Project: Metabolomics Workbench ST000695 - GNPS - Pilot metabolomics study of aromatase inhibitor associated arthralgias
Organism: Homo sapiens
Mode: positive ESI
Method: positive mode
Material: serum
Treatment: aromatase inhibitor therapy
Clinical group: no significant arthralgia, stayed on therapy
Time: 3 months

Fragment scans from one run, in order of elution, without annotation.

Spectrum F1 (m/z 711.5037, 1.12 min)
mz = [89.060,159.136,219.179,221.134,235.151,279.090,415.202,415.219,711.502];
ab = [1,3,5,4,1,2,7,4,100];

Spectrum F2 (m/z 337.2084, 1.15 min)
mz = [59.063,67.056,133.062,159.108,187.115,201.048,216.947,240.912,256.970,277.020,279.091,295.039];
ab = [100,2,4,7,6,12,7,4,3,3,23,10];

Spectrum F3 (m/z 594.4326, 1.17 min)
mz = [59.052,59.069,87.080,89.061,101.099,103.074,115.113,119.089,133.088,149.024,159.137,161.119,189.151,195.040,205.080,205.100,205.138,253.254,279.155,281.156,281.242,281.266,292.711,299.263,316.281,351.246,467.156,476.238,532.266,536.426,577.270,577.295,585.916,594.433];
ab = [4,1,1,1,3,2,3,2,1,1,5,1,1,2,2,2,5,1,3,1,6,2,3,3,7,1,4,3,10,2,10,4,24,100];

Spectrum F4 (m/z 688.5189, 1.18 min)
mz = [59.049,89.064,101.094,103.079,115.113,159.135,173.152,205.139,217.186,274.274,397.193,441.300,494.333,653.321,671.500,686.283,688.519];
ab = [1,1,1,2,1,1,6,1,2,24,2,2,10,5,3,1,100];

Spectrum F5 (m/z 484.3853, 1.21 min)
mz = [89.060,100.111,101.059,133.088,177.107,185.076,185.193,217.138,221.138,275.186,279.235,281.263,290.270,327.193,327.215,337.240,389.347,403.363,413.346,431.116,431.354,449.351,449.369,467.357,484.381];
ab = [4,2,3,9,5,3,3,4,3,5,5,3,2,4,6,2,6,18,14,5,20,5,17,78,100];

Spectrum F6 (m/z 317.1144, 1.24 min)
mz = [98.982,196.923,196.957,236.246,246.235,256.964,264.241,274.975,282.253,300.254,317.113];
ab = [2,3,6,1,4,24,9,5,13,3,100];

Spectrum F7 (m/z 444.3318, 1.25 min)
mz = [89.063,89.069,119.085,121.064,133.064,133.085,135.084,165.087,199.071,209.115,233.185,263.131,263.231,264.133,265.138,277.222,293.149,299.163,315.179,363.322,373.298,391.325,398.207,399.178,399.204,399.236,399.252,409.321,427.209,427.303,427.351,444.332];
ab = [3,2,4,10,5,10,2,9,2,4,3,4,2,3,5,9,3,1,50,5,1,3,6,3,18,5,20,10,11,54,1,100];

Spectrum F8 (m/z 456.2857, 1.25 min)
mz = [57.071,59.062,60.068,89.061,98.094,119.081,156.136,295.188,385.312,397.205,398.238,403.330,421.320,439.258,456.284];
ab = [1,12,1,1,3,1,19,2,2,2,1,2,1,1,100];

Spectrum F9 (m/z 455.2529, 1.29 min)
mz = [59.063,101.060,119.086,159.137,274.936,374.992,394.971,395.147,395.345,401.336,419.361,446.838,455.251];
ab = [79,2,7,2,3,2,4,3,2,4,2,4,100];

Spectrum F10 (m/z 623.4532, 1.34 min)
mz = [89.061,103.081,104.104,145.132,173.156,195.034,328.079,588.424,614.929,614.956,623.447];
ab = [2,2,2,4,1,6,3,8,15,6,100];

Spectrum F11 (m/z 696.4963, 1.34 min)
mz = [59.051,59.065,159.136,177.114,184.078,195.037,253.081,253.093,254.096,679.218,679.349,687.985,696.497];
ab = [13,5,4,12,6,14,16,9,15,24,36,30,100];

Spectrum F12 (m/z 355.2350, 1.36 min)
mz = [57.069,59.062,68.078,104.080,145.062,175.016,299.138,299.157,337.283,338.339];
ab = [17,100,3,4,9,5,26,26,21,7];

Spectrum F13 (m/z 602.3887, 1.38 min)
mz = [104.107,184.073,526.327,542.316,544.334,602.390];
ab = [6,12,7,3,100,8];

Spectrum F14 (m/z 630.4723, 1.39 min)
mz = [89.058,89.067,101.103,133.086,159.139,177.109,184.073,195.123,203.165,279.238,281.253,287.257,297.237,459.282,484.335,570.285,572.336,594.290,613.414,613.442,613.458,613.487,621.933,628.490,630.473];
ab = [2,1,2,5,4,1,4,2,1,1,2,2,2,16,3,1,9,1,1,12,2,2,1,1,100];

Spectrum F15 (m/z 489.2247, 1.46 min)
mz = [59.062,105.069,119.086,120.090,133.064,134.070,135.080,136.082,141.088,178.125,195.033,209.115,231.099,232.107,249.111,250.118,292.163,309.170,310.173,369.159,383.159,384.190,392.347,416.212,429.148,429.202,431.178,436.331,472.275,472.344,489.226];
ab = [38,2,6,3,5,3,2,1,1,1,2,1,1,1,8,8,1,1,1,2,1,2,1,7,1,1,1,1,7,2,100];

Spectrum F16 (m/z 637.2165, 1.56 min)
mz = [59.063,101.096,103.074,104.104,184.073,195.037,205.144,217.014,301.212,349.170,361.179,440.322,443.265,475.167,497.336,517.352,533.188,533.211,535.360,540.323,540.435,559.371,575.278,577.149,577.255,577.370,577.424,578.247,595.364,628.956,637.222];
ab = [15,1,1,1,3,7,1,1,3,6,3,1,2,2,3,16,2,2,3,1,1,2,2,5,4,30,1,1,1,1,100];

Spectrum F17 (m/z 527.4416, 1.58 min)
mz = [59.064,104.106,113.109,133.100,195.039,219.178,328.211,385.289,527.441];
ab = [11,6,3,1,5,2,2,10,100];

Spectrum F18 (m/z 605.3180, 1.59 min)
mz = [59.063,104.103,184.067,184.086,195.036,217.014,217.027,258.106,317.168,317.191,411.042,425.149,425.172,535.292,545.380,545.652,546.350,547.357,547.380,605.322];
ab = [9,2,5,3,4,7,1,2,4,2,3,5,1,3,4,3,4,31,7,100];

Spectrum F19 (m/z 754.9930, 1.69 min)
mz = [104.108,184.073,459.244,478.331,496.339,497.347,507.327,518.320,519.314,754.992];
ab = [7,9,25,10,83,4,2,100,2,61];

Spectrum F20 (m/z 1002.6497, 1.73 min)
mz = [104.106,184.072,459.255,478.328,496.339,497.343,510.364,518.323,534.298,748.282,754.977,910.545,991.675,992.688,1002.656];
ab = [1,1,1,1,13,1,1,7,2,1,1,2,22,1,100];

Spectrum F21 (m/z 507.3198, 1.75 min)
mz = [104.108,146.984,184.073,195.034,195.044,313.272,459.248,462.290,477.788,478.328,480.288,496.341,507.324];
ab = [15,3,20,2,4,12,42,7,3,17,3,100,65];

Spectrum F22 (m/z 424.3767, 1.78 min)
mz = [89.061,133.086,151.096,177.113,195.123,239.150,407.338];
ab = [15,21,2,6,3,100,41];

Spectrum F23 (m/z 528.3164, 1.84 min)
mz = [86.095,87.047,104.107,124.999,162.946,184.076,203.134,242.919,286.943,313.277,339.291,345.297,387.298,415.214,425.265,431.193,457.202,469.290,478.269,478.325,489.782,498.779,498.794,504.338,510.292,511.315,511.354,511.402,526.639,528.322];
ab = [1,2,10,1,1,3,1,1,1,2,5,2,1,1,3,1,4,37,1,6,1,1,5,9,3,1,1,2,1,100];

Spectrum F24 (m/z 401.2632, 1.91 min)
mz = [59.059,240.235,281.180,289.071,299.193,301.136,319.190,319.205,341.173,341.193,401.266];
ab = [2,8,16,17,2,2,2,2,9,12,100];

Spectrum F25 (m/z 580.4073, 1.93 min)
mz = [104.108,184.073,504.348,522.355,580.406];
ab = [2,16,6,100,11];

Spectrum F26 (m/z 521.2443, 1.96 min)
mz = [86.094,104.106,116.967,184.074,185.075,195.037,213.055,217.010,259.012,319.197,327.264,401.194,401.243,409.119,417.210,434.151,461.201,461.217,462.252,465.157,465.183,467.377,467.404,479.216,503.302,503.412,521.249];
ab = [3,13,3,24,9,20,12,8,23,3,8,100,4,6,4,10,17,21,7,11,19,5,2,5,3,27,12];

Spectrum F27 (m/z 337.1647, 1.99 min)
mz = [89.062,95.084,122.974,124.992,133.088,136.990,139.001,140.999,148.990,151.007,151.099,152.101,153.020,156.978,165.018,167.037,170.164,170.995,182.997,185.011,197.013,199.022,207.072,209.014,213.049,225.041,233.085,239.057,253.077,277.031,279.091,302.294,319.197,320.291,335.154,337.169];
ab = [4,4,7,3,4,6,2,2,3,3,14,6,7,5,4,4,2,19,6,11,2,3,4,3,2,12,3,11,3,3,8,6,20,6,9,100];

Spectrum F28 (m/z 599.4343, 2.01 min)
mz = [219.177,319.194,337.207,526.296,599.434];
ab = [3,100,11,4,49];

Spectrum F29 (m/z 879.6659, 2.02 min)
mz = [319.174,319.200,337.221,491.359,510.340,532.331,532.367,548.303,548.340,549.288,549.320,598.823,599.375,599.430,639.352,708.397,819.390,821.560,879.677];
ab = [3,47,4,7,9,11,5,24,13,4,49,7,12,100,8,6,22,2,30];

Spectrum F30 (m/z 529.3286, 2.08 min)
mz = [86.100,89.058,104.105,104.110,104.121,133.090,135.090,162.946,177.117,180.121,223.145,236.986,240.093,316.957,327.203,327.317,328.202,329.203,330.205,335.127,335.215,366.190,433.269,445.196,473.116,473.136,476.386,492.277,492.340,492.360,499.791,511.406,512.381,512.410,527.632,529.333];
ab = [1,2,3,6,1,5,1,2,1,2,2,2,3,5,5,2,3,14,4,4,3,2,1,2,1,2,3,2,9,3,8,2,1,5,5,100];

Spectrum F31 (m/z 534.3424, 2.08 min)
mz = [104.109,119.089,146.983,195.038,327.296,328.287,335.169,377.081,431.248,433.153,473.253,474.267,475.219,475.266,499.353,517.263,534.343];
ab = [2,1,1,1,1,4,1,1,1,9,2,9,1,38,2,9,100];

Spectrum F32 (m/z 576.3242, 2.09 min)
mz = [119.086,133.068,157.100,187.110,263.126,307.108,307.125,397.198,397.222,411.184,479.380,496.424,531.276,559.367];
ab = [33,5,2,3,13,3,5,13,2,2,2,3,100,4];

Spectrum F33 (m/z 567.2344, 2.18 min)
mz = [59.065,119.088,259.019,465.188,507.261,509.382,526.261,549.441,567.235];
ab = [17,5,2,2,3,2,1,2,100];

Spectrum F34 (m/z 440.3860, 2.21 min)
mz = [87.045,89.062,90.064,91.066,101.057,133.087,134.090,135.091,145.090,149.026,151.093,177.115,178.119,195.112,195.130,196.128,197.126,239.149,240.153,241.154,289.199,319.208,320.194,380.212,405.341,422.361,423.272,423.326,423.357,440.385];
ab = [2,18,7,4,2,16,12,5,2,1,2,2,3,2,2,4,2,30,43,55,2,2,2,1,6,3,3,2,57,100];

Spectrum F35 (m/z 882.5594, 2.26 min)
mz = [195.123,377.326,393.100,394.352,531.269,532.281,533.282,549.303];
ab = [26,54,2,100,4,6,4,6];

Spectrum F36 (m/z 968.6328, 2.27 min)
mz = [239.149,421.352,437.198,438.379,531.271,554.258,650.400,848.606,968.636];
ab = [23,28,5,100,2,18,6,7,4];

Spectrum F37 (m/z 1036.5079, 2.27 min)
mz = [119.087,397.201,411.181,531.274,548.300,1036.503];
ab = [4,6,2,100,37,27];

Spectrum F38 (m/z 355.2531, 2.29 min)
mz = [294.253,295.195,313.207];
ab = [4,100,18];

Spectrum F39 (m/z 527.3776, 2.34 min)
mz = [114.951,116.971,125.003,133.085,184.073,185.077,186.074,187.089,195.036,221.136,223.053,327.200,328.207,457.160,486.154,486.165,510.197,510.400,527.375];
ab = [2,10,3,3,23,9,19,4,100,2,3,4,9,4,6,3,23,6,94];

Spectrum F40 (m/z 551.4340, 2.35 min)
mz = [119.088,120.089,133.066,135.081,235.148,236.148,237.164,238.169,250.992,263.125,280.125,295.006,295.195,313.202,357.291,398.198,399.206,400.208,413.182,414.200,474.164,491.230,510.192,533.239,533.449,534.286,534.336,551.439];
ab = [24,11,6,3,3,3,5,4,2,3,2,4,100,26,7,3,7,9,5,4,3,10,3,2,3,88,3,62];
